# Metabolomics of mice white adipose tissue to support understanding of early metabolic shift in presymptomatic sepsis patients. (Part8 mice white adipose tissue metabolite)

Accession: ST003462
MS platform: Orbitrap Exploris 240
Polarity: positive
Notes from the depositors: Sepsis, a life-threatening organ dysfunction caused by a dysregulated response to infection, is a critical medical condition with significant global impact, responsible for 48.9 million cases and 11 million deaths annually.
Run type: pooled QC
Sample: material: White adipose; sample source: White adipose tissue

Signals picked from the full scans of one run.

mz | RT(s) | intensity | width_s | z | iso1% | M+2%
445.365 | 530 | 2.7e5 | 5 | - | - | -
366.285 | 530 | 8.7e5 | 3 | - | - | -
349.258 | 530 | 7.2e5 | 4 | - | - | -
482.378 | 530 | 2.8e5 | 3 | - | - | -
387.214 | 531 | 5.4e5 | 3 | - | - | -
392.285 | 531 | 1.4e5 | 5 | - | - | -
341.305 | 531 | 1.3e5 | 12 | - | - | -
244.191 | 531 | 1.3e5 | 5 | - | - | -
248.258 | 532 | 4.5e5 | 3 | - | - | -
310.201 | 532 | 3.0e5 | 4 | - | - | -
380.301 | 532 | 2.9e5 | 3 | - | - | -
344.185 | 532 | 1.9e5 | 3 | - | - | -
328.215 | 532 | 1.8e5 | 3 | - | - | -
87.076 | 532 | 1.7e5 | 3 | - | - | -
299.258 | 532 | 1.1e5 | 11 | - | - | -
195.102 | 532 | 5.5e5 | 3 | - | - | -
265.216 | 532 | 5.2e5 | 4 | - | - | -
177.091 | 532 | 1.9e5 | 4 | - | - | -
189.978 | 532 | 1.1e5 | 13 | - | - | -
237.185 | 532 | 9.8e4 | 12 | - | - | -
151.112 | 532 | 9.8e4 | 3 | - | - | -
200.128 | 532 | 8.9e4 | 6 | - | - | -
223.096 | 533 | 3.9e5 | 4 | - | - | -
386.135 | 533 | 9.9e4 | 4 | - | - | -
223.169 | 533 | 9.8e4 | 48 | - | - | -
269.248 | 534 | 5.3e5 | 5 | - | - | -
332.292 | 534 | 3.1e5 | 7 | - | - | -
129.054 | 534 | 1.8e5 | 4 | - | - | -
326.146 | 534 | 1.3e5 | 9 | - | - | -
217.068 | 534 | 9.8e4 | 10 | - | - | -
309.119 | 534 | 3.1e5 | 3 | - | - | -
445.276 | 534 | 1.9e5 | 5 | - | - | -
325.200 | 534 | 8.2e4 | 8 | - | - | -
197.154 | 534 | 7.5e4 | 5 | - | - | -
378.249 | 535 | 2.7e5 | 4 | - | - | -
251.128 | 535 | 2.1e5 | 3 | - | - | -
374.327 | 535 | 2.0e5 | 3 | - | - | -
315.134 | 535 | 8.6e4 | 4 | - | - | -
275.258 | 535 | 8.0e4 | 4 | - | - | -
383.204 | 536 | 7.6e5 | 3 | - | - | -
129.055 | 536 | 6.7e5 | 3 | - | - | -
203.128 | 536 | 4.7e5 | 4 | - | - | -
281.173 | 536 | 3.8e5 | 3 | - | - | -
143.070 | 536 | 2.8e5 | 4 | - | - | -
111.044 | 536 | 2.0e5 | 8 | - | - | -
250.178 | 536 | 1.4e5 | 12 | - | - | -
185.081 | 536 | 1.3e5 | 3 | - | - | -
188.128 | 536 | 1.0e5 | 9 | - | - | -
236.072 | 536 | 8.9e4 | 9 | - | - | -
190.077 | 536 | 8.2e4 | 9 | - | - | -
299.062 | 536 | 7.3e5 | 3 | - | - | -
299.079 | 536 | 5.7e5 | 3 | - | - | -
411.094 | 536 | 4.8e5 | 3 | 1 | 32 | -
149.045 | 536 | 4.0e5 | 4 | - | - | -
181.071 | 536 | 4.0e5 | 3 | - | - | -
163.061 | 536 | 3.9e5 | 3 | - | - | -
381.298 | 536 | 3.5e5 | 13 | - | - | -
406.138 | 536 | 2.6e5 | 3 | - | - | -
281.051 | 536 | 2.5e5 | 3 | - | - | -
224.063 | 536 | 2.5e5 | 4 | - | - | -
225.061 | 536 | 2.3e5 | 3 | - | - | -
87.077 | 536 | 1.9e5 | 10 | - | - | -
420.154 | 536 | 1.9e5 | 3 | - | - | -
115.039 | 536 | 1.4e5 | 7 | - | - | -
521.328 | 536 | 1.2e5 | 7 | - | - | -
288.922 | 536 | 1.0e5 | 11 | - | - | -
198.185 | 536 | 9.5e4 | 9 | - | - | -
427.267 | 536 | 8.7e4 | 9 | - | - | -
249.206 | 536 | 8.5e4 | 7 | - | - | -
557.349 | 537 | 9.2e4 | 12 | - | - | -
281.210 | 538 | 1.4e5 | 7 | - | - | -
256.227 | 538 | 1.2e5 | 4 | - | - | -
364.834 | 538 | 1.0e5 | 12 | - | - | -
488.659 | 538 | 9.4e4 | 9 | - | - | -
181.050 | 538 | 4.6e5 | 3 | - | - | -
317.115 | 538 | 3.8e5 | 3 | - | - | -
227.201 | 538 | 2.8e5 | 9 | - | - | -
330.210 | 538 | 1.7e5 | 7 | - | - | -
221.154 | 538 | 1.0e5 | 10 | - | - | -
324.217 | 538 | 9.0e4 | 3 | - | - | -
413.266 | 538 | 8.6e4 | 12 | - | - | -
372.892 | 538 | 7.6e4 | 11 | - | - | -
233.211 | 539 | 5.0e5 | 4 | - | - | -
359.290 | 539 | 3.5e5 | 4 | - | - | -
207.174 | 539 | 2.1e5 | 11 | - | - | -
179.107 | 539 | 9.4e4 | 11 | - | - | -
654.259 | 539 | 8.2e4 | 9 | - | - | -
211.206 | 539 | 7.7e4 | 3 | - | - | -
332.331 | 540 | 2.3e5 | 3 | - | - | -
659.983 | 540 | 1.5e5 | 17 | - | - | -
129.055 | 540 | 3.8e5 | 3 | - | - | -
281.173 | 540 | 3.3e5 | 3 | - | - | -
277.237 | 540 | 3.0e5 | 4 | - | - | -
217.143 | 540 | 2.9e5 | 5 | - | - | -
258.279 | 540 | 1.3e5 | 3 | - | - | -
200.128 | 540 | 8.8e4 | 4 | - | - | -
532.711 | 540 | 8.6e4 | 9 | - | - | -
399.235 | 541 | 5.5e5 | 4 | 1 | 23 | -
359.243 | 541 | 3.2e5 | 4 | - | - | -
394.280 | 541 | 1.0e5 | 3 | - | - | -
163.075 | 541 | 1.0e5 | 6 | - | - | -
84.044 | 541 | 9.1e4 | 11 | - | - | -
225.148 | 541 | 8.4e4 | 7 | - | - | -
488.158 | 542 | 1.6e5 | 34 | - | - | -
565.567 | 542 | 1.1e5 | 4 | - | - | -
285.242 | 542 | 7.8e5 | 5 | 1 | 23 | -
293.209 | 542 | 1.8e5 | 5 | - | - | -
158.097 | 542 | 1.0e5 | 13 | - | - | -
275.222 | 543 | 8.8e5 | 4 | - | - | -
183.174 | 543 | 2.7e5 | 5 | - | - | -
253.143 | 543 | 1.3e5 | 9 | - | - | -
209.190 | 543 | 1.2e5 | 24 | - | - | -
398.241 | 543 | 1.0e5 | 5 | - | - | -
366.865 | 543 | 9.6e4 | 32 | - | - | -
537.535 | 543 | 8.0e4 | 11 | - | - | -
296.899 | 544 | 9.0e4 | 11 | - | - | -
292.285 | 544 | 8.5e5 | 4 | 1 | 10 | -
275.258 | 544 | 7.4e5 | 4 | - | - | -
355.215 | 544 | 4.1e5 | 4 | - | - | -
415.247 | 544 | 3.3e5 | 6 | - | - | -
316.321 | 544 | 2.6e5 | 3 | - | - | -
316.284 | 544 | 2.1e5 | 3 | - | - | -
163.112 | 544 | 2.0e5 | 9 | - | - | -
396.240 | 544 | 1.7e5 | 5 | - | - | -
131.070 | 544 | 1.6e5 | 9 | - | - | -
410.292 | 544 | 1.3e5 | 5 | - | - | -
491.309 | 544 | 1.1e5 | 6 | - | - | -
123.092 | 544 | 1.1e5 | 22 | - | - | -
281.912 | 544 | 1.0e5 | 14 | - | - | -
689.492 | 544 | 9.7e4 | 12 | - | - | -
535.335 | 544 | 9.5e4 | 8 | - | - | -
600.698 | 544 | 9.5e4 | 16 | - | - | -
149.961 | 544 | 9.2e4 | 6 | - | - | -
290.926 | 544 | 8.9e4 | 16 | - | - | -
86.060 | 544 | 8.8e4 | 20 | - | - | -
719.491 | 545 | 7.2e5 | 3 | 1 | 44 | -
392.281 | 545 | 6.5e5 | 7 | 1 | 19 | -
357.245 | 545 | 4.6e5 | 5 | - | - | -
375.255 | 545 | 3.5e5 | 4 | - | - | -
406.297 | 545 | 3.2e5 | 5 | - | - | -
356.248 | 545 | 1.6e5 | 4 | - | - | -
385.638 | 545 | 1.6e5 | 113 | - | - | -
394.316 | 545 | 1.5e5 | 5 | - | - | -
129.054 | 545 | 1.0e5 | 7 | - | - | -
296.258 | 545 | 9.3e4 | 7 | - | - | -
127.112 | 545 | 8.6e4 | 6 | - | - | -
397.236 | 546 | 4.9e5 | 6 | - | - | -
659.481 | 546 | 2.9e5 | 15 | - | - | -
411.252 | 546 | 1.6e5 | 6 | - | - | -
422.348 | 546 | 1.3e5 | 4 | - | - | -
548.504 | 546 | 1.2e5 | 22 | - | - | -
689.994 | 546 | 1.1e5 | 4 | - | - | -
565.355 | 546 | 1.1e5 | 5 | - | - | -
72.044 | 546 | 1.1e5 | 20 | - | - | -
211.133 | 546 | 1.0e5 | 11 | - | - | -
144.983 | 546 | 9.7e4 | 3 | - | - | -
244.191 | 546 | 8.4e4 | 11 | - | - | -
297.082 | 547 | 8.1e5 | 4 | 1 | 21 | -
321.167 | 547 | 6.1e5 | 4 | - | - | -
299.062 | 547 | 3.4e5 | 4 | - | - | -
592.129 | 548 | 2.2e5 | 4 | - | - | -
115.039 | 548 | 1.3e5 | 11 | - | - | -
421.323 | 548 | 6.8e5 | 3 | 1 | 29 | -
437.297 | 548 | 1.8e5 | 3 | - | - | -
299.258 | 548 | 1.3e5 | 11 | - | - | -
344.303 | 548 | 1.3e5 | 3 | - | - | -
267.268 | 548 | 9.8e4 | 9 | - | - | -
654.332 | 548 | 8.9e4 | 5 | - | - | -
198.185 | 548 | 8.3e4 | 11 | - | - | -
363.320 | 549 | 7.5e5 | 3 | 1 | 31 | -
557.349 | 549 | 1.0e5 | 7 | - | - | -
376.297 | 549 | 9.6e4 | 6 | - | - | -
99.044 | 549 | 7.7e4 | 7 | - | - | -
609.380 | 549 | 7.7e4 | 3 | - | - | -
253.179 | 549 | 8.6e4 | 8 | - | - | -
371.101 | 549 | 7.7e4 | 6 | - | - | -
683.293 | 550 | 1.9e5 | 9 | - | - | -
660.487 | 550 | 1.4e5 | 6 | - | - | -
264.253 | 550 | 1.1e5 | 8 | - | - | -
197.154 | 550 | 8.9e4 | 5 | - | - | -
294.920 | 550 | 7.9e4 | 7 | - | - | -
247.227 | 551 | 8.2e5 | 9 | 1 | 17 | -
361.327 | 551 | 1.4e5 | 7 | - | - | -
190.077 | 551 | 9.1e4 | 7 | - | - | -
403.233 | 551 | 8.5e4 | 7 | - | - | -
423.241 | 552 | 5.4e5 | 4 | 1 | 26 | -
326.378 | 552 | 4.1e5 | 4 | - | - | -
467.205 | 552 | 2.8e5 | 4 | - | - | -
445.223 | 552 | 2.0e5 | 4 | - | - | -
528.411 | 552 | 2.0e5 | 7 | - | - | -
572.436 | 552 | 1.8e5 | 4 | - | - | -
458.181 | 552 | 1.7e5 | 3 | - | - | -
616.463 | 552 | 1.6e5 | 7 | - | - | -
654.259 | 552 | 9.8e4 | 7 | - | - | -
311.116 | 552 | 8.8e4 | 3 | - | - | -
459.179 | 552 | 9.0e5 | 4 | 1 | 18 | -
427.267 | 552 | 5.5e5 | 7 | 1 | 27 | -
255.232 | 552 | 3.5e5 | 14 | 1 | 21 | -
387.274 | 552 | 2.5e5 | 5 | - | - | -
341.266 | 552 | 2.2e5 | 3 | - | - | -
213.185 | 552 | 1.7e5 | 8 | - | - | -
237.221 | 552 | 1.6e5 | 11 | - | - | -
115.039 | 552 | 1.4e5 | 18 | - | - | -
195.174 | 552 | 1.3e5 | 3 | - | - | -
372.893 | 552 | 1.0e5 | 8 | - | - | -
661.312 | 552 | 9.6e4 | 11 | - | - | -
177.164 | 552 | 9.5e4 | 3 | - | - | -
158.097 | 552 | 7.4e4 | 5 | - | - | -
193.122 | 552 | 7.4e4 | 6 | - | - | -
308.280 | 553 | 5.7e5 | 9 | 1 | 20 | -
352.306 | 553 | 5.6e5 | 9 | 1 | 26 | -
335.279 | 553 | 5.3e5 | 9 | 1 | 24 | -
396.332 | 553 | 3.9e5 | 9 | - | - | -
484.384 | 553 | 2.5e5 | 6 | - | - | -
350.326 | 553 | 1.8e5 | 5 | - | - | -
246.862 | 553 | 8.7e4 | 5 | - | - | -
512.795 | 553 | 8.6e4 | 6 | - | - | -
70.073 | 553 | 7.8e4 | 5 | - | - | -
438.379 | 554 | 1.3e5 | 16 | - | - | -
295.226 | 554 | 1.2e5 | 17 | - | - | -
236.072 | 554 | 9.8e4 | 7 | - | - | -
237.185 | 554 | 7.8e4 | 7 | - | - | -
300.290 | 554 | 3.0e5 | 5 | - | - | -
437.374 | 554 | 2.3e5 | 3 | - | - | -
175.090 | 554 | 9.4e4 | 22 | - | - | -
225.148 | 554 | 8.7e4 | 8 | - | - | -
321.148 | 555 | 1.7e5 | 3 | - | - | -
667.479 | 555 | 1.3e5 | 13 | 2 | 71 | -
238.099 | 555 | 1.0e5 | 39 | - | - | -
187.133 | 555 | 9.5e4 | 12 | - | - | -
415.210 | 555 | 3.4e5 | 5 | - | - | -
637.468 | 555 | 2.6e5 | 18 | 1 | 30 | -
375.146 | 555 | 2.2e5 | 3 | - | - | -
337.216 | 555 | 1.8e5 | 4 | - | - | -
377.254 | 555 | 1.8e5 | 3 | - | - | -
408.296 | 555 | 1.7e5 | 5 | - | - | -
279.231 | 555 | 1.6e5 | 22 | - | - | -
85.101 | 555 | 1.5e5 | 16 | - | - | -
226.217 | 555 | 1.5e5 | 3 | - | - | -
97.101 | 555 | 9.2e4 | 11 | - | - | -
197.154 | 555 | 9.1e4 | 13 | - | - | -
325.199 | 555 | 7.9e4 | 13 | - | - | -
468.390 | 555 | 7.9e4 | 10 | - | - | -
495.224 | 555 | 7.6e4 | 11 | - | - | -
318.244 | 556 | 5.4e5 | 4 | - | - | -
579.404 | 556 | 5.1e5 | 3 | - | - | -
95.086 | 556 | 5.1e5 | 5 | - | - | -
574.449 | 556 | 4.7e5 | 3 | - | - | -
109.101 | 556 | 4.3e5 | 5 | - | - | -
201.185 | 556 | 4.1e5 | 3 | - | - | -
301.218 | 556 | 4.0e5 | 4 | - | - | -
306.264 | 556 | 3.9e5 | 4 | - | - | -
323.200 | 556 | 3.5e5 | 4 | - | - | -
372.347 | 556 | 3.0e5 | 3 | - | - | -
215.201 | 556 | 2.4e5 | 3 | - | - | -
315.234 | 556 | 1.9e5 | 3 | - | - | -
332.262 | 556 | 1.9e5 | 3 | - | - | -
468.309 | 556 | 1.8e5 | 3 | - | - | -
317.248 | 556 | 1.5e5 | 3 | - | - | -
363.311 | 557 | 8.9e5 | 3 | 1 | 20 | -
310.238 | 557 | 3.7e5 | 4 | - | - | -
759.573 | 557 | 1.7e5 | 30 | - | - | -
237.148 | 557 | 1.6e5 | 5 | - | - | -
181.086 | 557 | 1.4e5 | 3 | - | - | -
469.296 | 557 | 9.6e4 | 10 | - | - | -
99.080 | 557 | 9.5e4 | 36 | - | - | -
179.107 | 557 | 9.4e4 | 35 | - | - | -
191.179 | 557 | 9.4e5 | 4 | 1 | 14 | -
503.205 | 557 | 3.9e5 | 4 | - | - | -
385.292 | 557 | 3.8e5 | 4 | - | - | -
233.190 | 557 | 3.5e5 | 4 | - | - | -
637.970 | 557 | 1.8e5 | 13 | 2 | 44 | -
394.353 | 558 | 1.8e5 | 4 | - | - | -
239.237 | 558 | 9.5e4 | 11 | - | - | -
135.117 | 559 | 9.0e4 | 26 | - | - | -
373.306 | 559 | 6.7e5 | 3 | 1 | 19 | -
315.134 | 559 | 7.5e4 | 7 | - | - | -
214.217 | 560 | 1.7e5 | 9 | - | - | -
98.079 | 560 | 7.9e4 | 6 | - | - | -
645.466 | 561 | 1.5e5 | 14 | 2 | 78 | -
512.795 | 561 | 7.4e4 | 3 | - | - | -
531.257 | 561 | 5.9e5 | 3 | 1 | 18 | -
429.319 | 561 | 5.6e5 | 4 | 1 | 23 | -
387.274 | 561 | 5.5e5 | 9 | 1 | 24 | -
407.337 | 561 | 1.5e5 | 4 | - | - | -
236.072 | 561 | 9.0e4 | 13 | - | - | -
99.044 | 561 | 7.8e4 | 5 | - | - | -
237.185 | 562 | 7.3e4 | 7 | - | - | -
542.324 | 563 | 2.3e5 | 4 | - | - | -
267.232 | 563 | 8.3e4 | 5 | - | - | -
197.117 | 563 | 7.4e4 | 5 | - | - | -
327.078 | 563 | 8.7e4 | 23 | - | - | -
579.362 | 563 | 7.3e4 | 6 | - | - | -
253.216 | 564 | 2.0e5 | 7 | - | - | -
623.954 | 564 | 1.3e5 | 11 | - | - | -
293.209 | 564 | 9.5e4 | 12 | - | - | -
355.285 | 564 | 8.6e4 | 12 | - | - | -
193.143 | 564 | 7.3e4 | 7 | - | - | -
600.698 | 565 | 9.2e4 | 11 | - | - | -
337.272 | 565 | 7.5e4 | 8 | - | - | -
405.285 | 565 | 8.8e5 | 5 | 1 | 21 | -
271.190 | 565 | 4.9e5 | 3 | - | - | -
293.173 | 565 | 2.7e5 | 5 | - | - | -
288.217 | 565 | 2.7e5 | 3 | - | - | -
741.457 | 565 | 1.7e5 | 7 | 2 | 84 | -
443.240 | 565 | 1.4e5 | 7 | - | - | -
408.296 | 565 | 9.1e4 | 3 | - | - | -
482.405 | 565 | 8.3e4 | 13 | - | - | -
190.988 | 565 | 8.0e4 | 3 | - | - | -
144.066 | 565 | 7.3e4 | 10 | - | - | -
719.445 | 566 | 3.4e5 | 5 | 2 | 81 | -
473.345 | 566 | 2.0e5 | 4 | - | - | -
390.358 | 566 | 1.8e5 | 8 | - | - | -
373.259 | 566 | 1.4e5 | 3 | - | - | -
413.251 | 566 | 1.3e5 | 3 | - | - | -
397.272 | 567 | 4.3e5 | 11 | - | - | -
364.227 | 567 | 2.1e5 | 5 | - | - | -
127.112 | 567 | 8.7e4 | 9 | - | - | -
97.101 | 567 | 8.4e4 | 9 | - | - | -
89.071 | 567 | 8.3e4 | 5 | - | - | -
244.191 | 567 | 8.2e4 | 11 | - | - | -
341.305 | 567 | 8.9e5 | 11 | 1 | 24 | -
376.342 | 567 | 8.7e5 | 11 | 1 | 22 | -
697.432 | 567 | 4.7e5 | 5 | 2 | 74 | -
615.455 | 567 | 2.7e5 | 17 | - | - | -
393.309 | 567 | 2.0e5 | 3 | - | - | -
623.453 | 567 | 1.5e5 | 13 | - | - | -
267.268 | 567 | 1.5e5 | 23 | - | - | -
129.052 | 567 | 1.1e5 | 18 | - | - | -
402.339 | 567 | 1.1e5 | 7 | - | - | -
225.184 | 567 | 8.7e4 | 9 | - | - | -
287.269 | 567 | 7.7e4 | 7 | - | - | -
675.419 | 568 | 6.1e5 | 7 | 2 | 83 | -
344.227 | 568 | 3.2e5 | 10 | - | - | -
349.181 | 568 | 1.4e5 | 5 | - | - | -
380.301 | 568 | 8.1e4 | 7 | - | - | -
111.080 | 568 | 7.7e4 | 8 | - | - | -
84.044 | 568 | 7.5e4 | 4 | - | - | -
123.092 | 569 | 1.0e5 | 16 | - | - | -
294.920 | 569 | 8.0e4 | 22 | - | - | -
174.962 | 569 | 7.3e4 | 4 | - | - | -
214.217 | 569 | 1.2e5 | 3 | - | - | -
150.027 | 569 | 1.0e5 | 13 | - | - | -
398.275 | 569 | 8.6e4 | 9 | - | - | -
601.440 | 570 | 1.8e5 | 11 | 2 | 58 | -
704.515 | 570 | 1.4e5 | 3 | - | - | -
296.899 | 571 | 8.2e4 | 14 | - | - | -
446.801 | 571 | 7.6e4 | 15 | - | - | -
660.489 | 571 | 1.8e5 | 3 | - | - | -
143.070 | 571 | 1.0e5 | 22 | - | - | -
616.462 | 572 | 2.4e5 | 5 | - | - | -
280.225 | 572 | 2.2e5 | 5 | - | - | -
615.957 | 572 | 1.7e5 | 18 | - | - | -
115.039 | 572 | 1.4e5 | 10 | - | - | -
535.335 | 572 | 1.1e5 | 7 | - | - | -
237.221 | 572 | 8.1e4 | 4 | - | - | -
329.160 | 573 | 9.2e5 | 4 | 1 | 16 | -
425.215 | 573 | 8.7e5 | 4 | 1 | 26 | -
264.253 | 573 | 2.5e5 | 3 | - | - | -
572.437 | 573 | 2.2e5 | 4 | - | - | -
361.222 | 573 | 2.2e5 | 5 | - | - | -
199.133 | 573 | 9.8e4 | 4 | - | - | -
109.065 | 573 | 7.8e4 | 6 | - | - | -
269.209 | 573 | 2.4e5 | 5 | - | - | -
528.411 | 573 | 2.3e5 | 4 | - | - | -
434.276 | 573 | 1.3e5 | 4 | - | - | -
273.097 | 573 | 1.1e5 | 3 | - | - | -
601.374 | 573 | 9.2e4 | 9 | - | - | -
484.384 | 574 | 2.7e5 | 4 | - | - | -
298.310 | 574 | 1.0e5 | 6 | - | - | -
273.206 | 574 | 9.5e4 | 3 | - | - | -
308.280 | 575 | 3.6e5 | 5 | - | - | -
440.358 | 575 | 3.0e5 | 4 | - | - | -
335.279 | 575 | 3.0e5 | 3 | - | - | -
396.332 | 575 | 2.6e5 | 5 | - | - | -
516.306 | 575 | 1.4e5 | 3 | - | - | -
513.322 | 575 | 1.3e5 | 95 | - | - | -
680.425 | 575 | 6.7e5 | 4 | 1 | 37 | -
600.468 | 575 | 5.8e5 | 4 | 1 | 32 | -
936.568 | 575 | 4.4e5 | 10 | 1 | 63 | 22
352.306 | 575 | 2.5e5 | 5 | - | - | -
408.253 | 575 | 1.6e5 | 10 | - | - | -
411.262 | 575 | 1.3e5 | 4 | - | - | -
284.331 | 576 | 6.3e5 | 6 | 1 | 19 | -
491.308 | 576 | 1.3e5 | 22 | - | - | -
490.800 | 576 | 1.1e5 | 3 | - | - | -
446.775 | 576 | 9.9e4 | 7 | - | - | -
330.337 | 577 | 5.6e5 | 4 | 1 | 25 | -
298.274 | 577 | 1.5e5 | 5 | - | - | -
280.263 | 577 | 1.3e5 | 5 | - | - | -
235.206 | 577 | 1.0e5 | 3 | - | - | -
293.209 | 577 | 9.7e4 | 5 | - | - | -
188.128 | 577 | 9.2e4 | 10 | - | - | -
105.070 | 577 | 9.1e4 | 4 | - | - | -
557.348 | 577 | 9.0e4 | 5 | - | - | -
315.134 | 577 | 8.6e4 | 12 | - | - | -
469.295 | 577 | 7.9e4 | 24 | - | - | -
482.405 | 577 | 7.7e4 | 4 | - | - | -
892.542 | 577 | 7.3e5 | 9 | 1 | 51 | 19
724.451 | 577 | 3.9e5 | 5 | 1 | 39 | -
